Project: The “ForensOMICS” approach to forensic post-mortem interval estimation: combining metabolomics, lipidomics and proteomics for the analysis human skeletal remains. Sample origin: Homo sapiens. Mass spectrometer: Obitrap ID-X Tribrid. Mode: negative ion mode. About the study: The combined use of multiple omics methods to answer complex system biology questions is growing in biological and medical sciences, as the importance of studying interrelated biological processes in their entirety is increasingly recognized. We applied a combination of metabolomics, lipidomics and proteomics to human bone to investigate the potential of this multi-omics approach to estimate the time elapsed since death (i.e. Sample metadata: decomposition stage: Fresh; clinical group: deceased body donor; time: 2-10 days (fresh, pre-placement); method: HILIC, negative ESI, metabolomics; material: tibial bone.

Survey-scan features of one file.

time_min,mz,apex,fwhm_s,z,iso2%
2.57,640.298,3.9e4,4,-,-
2.57,847.385,3.4e4,5,-,-
2.57,780.520,3.3e4,3,-,-
2.57,368.315,3.1e4,3,-,-
2.57,711.350,3.0e4,7,-,-
2.58,527.287,1.3e5,12,1,-
2.58,648.432,9.5e4,4,-,-
2.58,600.374,8.7e4,14,-,-
2.58,613.150,6.6e4,8,-,-
2.58,427.161,6.4e4,6,-,-
2.58,434.302,6.4e4,4,-,-
2.58,594.852,6.4e4,9,-,-
2.58,494.150,5.9e4,17,-,-
2.58,483.193,5.7e4,6,-,-
2.58,591.410,5.0e4,6,-,-
2.58,622.332,5.0e4,4,-,-
2.58,677.461,4.9e4,5,-,-
2.58,376.106,4.6e4,8,-,-
2.58,595.405,4.5e4,5,-,-
2.58,558.304,3.4e4,4,-,-
2.59,355.284,1.2e5,5,1,-
2.59,368.279,1.1e5,5,1,-
2.59,447.143,8.2e4,7,-,-
2.59,681.137,6.9e4,6,-,-
2.59,355.263,6.9e4,5,-,-
2.59,400.127,6.7e4,5,1,-
2.59,806.536,6.4e4,6,-,-
2.59,593.364,4.7e4,6,-,-
2.59,587.268,4.5e4,6,-,-
2.59,646.199,4.2e4,4,-,-
2.59,509.267,3.9e4,7,-,-
2.59,656.490,3.9e4,5,-,-
2.59,461.292,3.8e4,3,-,-
2.59,778.507,3.4e4,6,-,-
2.59,755.142,3.3e4,5,-,-
2.60,572.256,1.6e5,5,1,-
2.60,768.555,1.6e5,4,1,-
2.60,552.461,1.0e5,4,1,-
2.60,640.243,8.5e4,6,-,-
2.60,565.408,7.5e4,4,-,-
2.60,636.431,6.7e4,5,-,-
2.60,381.335,6.3e4,6,-,-
2.60,484.328,6.2e4,6,-,-
2.60,361.250,6.2e4,4,-,-
2.60,466.291,5.0e4,6,-,-
2.60,519.388,4.7e4,11,-,-
2.60,711.449,4.6e4,4,-,-
2.60,441.279,4.5e4,12,-,-
2.60,722.487,4.4e4,4,-,-
2.60,407.314,3.9e4,5,-,-
2.60,495.150,3.9e4,6,-,-
2.60,604.869,3.8e4,5,-,-
2.60,610.416,3.7e4,6,-,-
2.60,519.367,3.7e4,5,-,-
2.60,364.209,3.6e4,7,-,-
2.60,757.450,3.5e4,4,-,-
2.60,983.359,3.4e4,4,-,-
2.60,505.373,3.4e4,4,-,-
2.60,516.318,3.3e4,3,-,-
2.61,582.138,1.5e5,5,1,20
2.61,660.398,1.4e5,15,1,-
2.61,683.459,1.4e5,4,1,89
2.61,551.379,1.3e5,5,-,-
2.61,641.374,1.3e5,20,-,-
2.61,419.351,1.1e5,4,1,-
2.61,594.336,7.8e4,6,1,-
2.61,419.172,7.4e4,5,-,-
2.61,411.268,7.4e4,12,-,-
2.61,536.197,7.2e4,31,-,-
2.61,589.445,6.5e4,7,-,-
2.61,708.230,6.4e4,5,-,-
2.61,531.328,5.6e4,5,-,-
2.61,414.180,5.6e4,5,-,-
2.61,421.169,5.3e4,4,-,-
2.61,358.250,5.2e4,4,-,-
2.61,431.191,4.8e4,11,-,-
2.61,362.245,4.7e4,5,-,-
2.61,482.357,4.4e4,5,-,-
2.61,479.336,4.1e4,4,-,-
2.61,554.372,3.9e4,8,-,-
2.61,621.332,3.9e4,5,-,-
2.61,370.294,3.8e4,9,-,-
2.61,561.301,3.8e4,14,-,-
2.61,662.323,3.7e4,5,-,-
2.61,561.354,3.6e4,3,1,-
2.61,735.500,3.5e4,5,-,-
2.61,1116.037,3.4e4,3,-,-
2.61,522.353,3.4e4,4,-,-
2.61,703.474,3.3e4,6,-,-
2.61,634.416,3.3e4,5,-,-
2.61,389.264,3.0e4,4,-,-
2.62,423.273,1.6e5,5,1,-
2.62,657.507,1.1e5,2,-,-
2.62,536.235,6.8e4,4,-,-
2.62,391.155,6.4e4,3,-,-
2.62,416.300,5.3e4,5,-,-
2.62,795.614,4.1e4,5,-,-
2.62,538.232,4.0e4,3,-,-
2.62,440.284,4.0e4,9,-,-
2.62,765.379,3.8e4,8,-,-
2.62,416.177,3.4e4,3,-,-
2.62,378.165,3.3e4,6,-,-
2.63,585.486,1.1e5,3,-,-
2.63,797.545,4.1e4,4,-,-
2.64,530.284,1.1e5,8,-,-
2.64,386.289,8.2e4,5,1,-
2.64,649.370,4.4e4,10,-,-
2.64,709.561,3.5e4,8,1,-
2.64,376.259,3.5e4,11,-,-
2.65,416.282,8.9e4,10,1,-
2.65,598.271,5.1e4,7,-,-
2.65,409.305,3.6e4,6,-,-
2.65,485.067,3.4e4,5,-,-
2.66,751.607,8.5e4,6,1,20
2.66,490.297,6.5e4,6,1,-
2.66,454.326,5.7e4,5,1,-
2.66,471.316,3.6e4,5,-,-
2.66,688.339,3.4e4,4,-,-
2.66,726.477,3.1e4,5,-,-
2.67,367.156,1.5e5,6,1,-
2.67,620.352,5.5e4,6,1,-
2.69,442.892,5.5e4,9,-,-
2.69,373.234,5.1e4,8,-,-
2.69,438.298,3.6e4,4,-,-
2.69,380.861,3.4e4,4,-,-
2.70,510.879,4.7e4,8,-,-
2.70,374.905,4.2e4,10,-,-
2.71,369.157,1.3e5,14,-,-
2.71,772.374,8.5e4,6,-,-
2.71,445.258,6.1e4,9,1,-
2.71,807.152,5.7e4,5,1,48
2.71,478.292,5.4e4,5,-,-
2.71,731.329,4.5e4,6,-,-
2.71,726.384,4.0e4,9,1,-
2.71,407.289,3.2e4,5,-,-
2.72,538.349,5.1e4,9,-,-
2.72,731.154,3.6e4,4,1,-
2.73,559.344,5.4e4,6,1,-
2.73,697.487,4.4e4,8,-,-
2.73,464.312,4.3e4,7,-,-
2.73,374.326,3.8e4,5,-,-
2.73,412.121,3.6e4,6,-,-
2.73,605.334,3.4e4,9,-,-
2.74,773.375,5.1e4,6,-,-
2.74,730.327,5.1e4,6,-,-
2.74,1107.567,4.3e4,3,1,-
2.75,988.985,6.7e4,7,1,-
2.75,667.372,3.4e4,3,1,-
2.75,467.237,5.5e4,5,-,-
2.75,530.368,4.9e4,9,1,-
2.75,603.211,3.4e4,3,-,-
2.76,521.081,6.4e4,3,1,25
2.76,665.182,3.3e4,5,-,-
2.77,400.279,7.3e4,4,-,-
2.77,648.368,6.6e4,23,-,-
2.77,511.348,6.6e4,3,-,-
2.77,403.321,6.4e4,6,-,-
2.77,675.387,6.0e4,13,-,-
2.77,389.244,5.3e4,11,-,-
2.77,944.662,5.0e4,3,-,-
2.77,1010.580,4.9e4,3,1,-
2.77,983.561,4.8e4,4,-,-
2.77,558.330,4.8e4,6,-,-
2.77,620.322,4.5e4,5,-,-
2.77,694.305,3.8e4,2,-,-
2.77,597.195,3.7e4,4,-,-
2.77,456.342,3.1e4,7,-,-
2.77,543.366,3.1e4,5,-,-
2.77,513.400,3.0e4,5,-,-
2.78,993.590,1.5e5,4,1,32
2.78,399.250,1.5e5,6,1,-
2.78,630.399,1.2e5,2,1,-
2.78,875.527,1.0e5,5,1,-
2.78,373.261,9.6e4,3,-,-
2.78,772.483,9.4e4,6,1,26
2.78,484.329,9.2e4,3,1,-
2.78,553.395,7.0e4,3,1,-
2.78,395.242,6.5e4,5,-,-
2.78,399.273,5.4e4,8,-,-
2.78,1067.012,5.3e4,8,-,-
2.78,361.124,5.1e4,20,-,-
2.78,441.280,5.0e4,4,-,-
2.78,609.375,4.6e4,6,-,-
2.78,1113.017,4.6e4,6,-,-
2.78,705.583,4.3e4,3,-,-
2.78,423.321,4.1e4,4,-,-
2.78,807.425,4.0e4,15,1,-
2.78,610.384,4.0e4,7,-,-
2.78,640.297,3.9e4,13,-,-
2.78,611.385,3.8e4,4,-,-
2.78,761.515,3.7e4,5,-,-
2.78,559.305,3.4e4,3,-,-
2.79,705.337,1.4e5,6,-,-
2.79,475.341,1.3e5,5,-,-
2.79,439.282,1.3e5,4,-,-
2.79,353.162,1.2e5,5,1,-
2.79,440.282,1.2e5,4,-,-
2.79,615.460,1.1e5,15,-,-
2.79,423.144,8.9e4,4,-,-
2.79,594.395,8.3e4,3,1,57
